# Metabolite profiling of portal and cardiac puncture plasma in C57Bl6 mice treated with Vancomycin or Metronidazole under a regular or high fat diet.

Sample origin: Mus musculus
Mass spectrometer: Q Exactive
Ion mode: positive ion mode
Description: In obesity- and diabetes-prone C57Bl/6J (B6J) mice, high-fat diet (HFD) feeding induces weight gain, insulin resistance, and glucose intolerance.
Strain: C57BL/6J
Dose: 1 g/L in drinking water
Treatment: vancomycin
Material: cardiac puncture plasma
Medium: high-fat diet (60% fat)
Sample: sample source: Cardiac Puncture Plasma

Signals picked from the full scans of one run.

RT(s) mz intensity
532 84.959 2.0e6
532 102.033 5.5e5
532 171.004 2.6e5
533 102.127 2.5e6
533 584.352 5.1e5
533 135.101 2.9e5
533 249.151 3.5e5
533 239.965 1.9e5
533 255.942 4.6e5
533 185.097 2.1e5
533 164.118 8.3e5
533 152.946 6.7e5
533 200.067 5.9e5
534 111.038 8.3e5
534 99.531 3.5e5
534 257.975 2.2e5
534 184.093 2.1e6
534 90.525 3.4e5
534 345.197 2.4e5
534 232.927 2.3e5
534 640.545 1.7e5
534 163.109 2.1e6
534 628.377 1.6e6
534 323.215 4.8e5
534 100.111 2.4e5
535 170.957 2.1e5
535 126.989 4.2e5
535 129.978 3.7e5
535 273.953 3.4e5
535 296.968 2.8e5
535 118.064 2.5e5
536 185.022 1.4e6
536 102.033 7.0e5
536 128.070 1.7e5
536 193.973 6.2e5
536 629.881 1.9e5
536 141.065 1.3e6
536 214.916 2.8e5
537 243.181 1.1e6
537 176.163 9.6e5
538 142.026 2.5e5
538 208.038 9.9e5
538 102.127 2.7e6
539 173.077 3.9e5
539 163.132 7.2e5
539 341.288 5.2e5
539 138.054 3.6e5
539 606.867 3.3e5
540 139.097 1.7e5
541 651.393 4.0e5
541 102.033 4.2e5
542 122.546 8.5e5
542 81.017 2.7e5
542 650.390 1.4e6
543 118.077 5.2e5
543 118.080 2.1e6
543 118.079 7.6e5
543 158.039 2.0e5
544 202.037 1.9e5
545 119.083 2.3e6
545 374.223 1.8e5
545 157.045 1.8e5
545 273.119 9.1e5
545 491.301 3.0e5
545 294.211 6.4e5
545 258.142 1.9e5
545 191.174 1.7e5
545 141.071 4.1e5
546 156.041 1.8e6
547 118.093 7.5e5
547 126.054 2.3e5
547 276.201 2.4e6
547 100.075 2.4e5
547 628.879 3.5e5
548 159.123 1.9e6
549 672.404 1.0e6
549 141.113 3.9e5
549 161.139 1.5e6
549 278.217 3.7e5
550 162.111 2.5e6
551 157.169 2.0e6
551 102.127 2.7e6
551 143.996 1.1e6
551 208.038 4.8e5
551 243.181 3.2e5
553 229.117 2.9e5
554 174.134 5.6e5
554 119.089 4.4e5
554 102.127 2.6e6
555 241.029 7.6e5
555 650.390 4.5e5
555 217.153 2.2e5
556 312.164 1.9e5
556 650.892 2.8e5
556 95.060 1.9e5
556 102.127 2.7e6
556 140.606 1.1e6
556 279.202 7.2e5
556 111.038 4.7e5
556 122.546 4.2e5
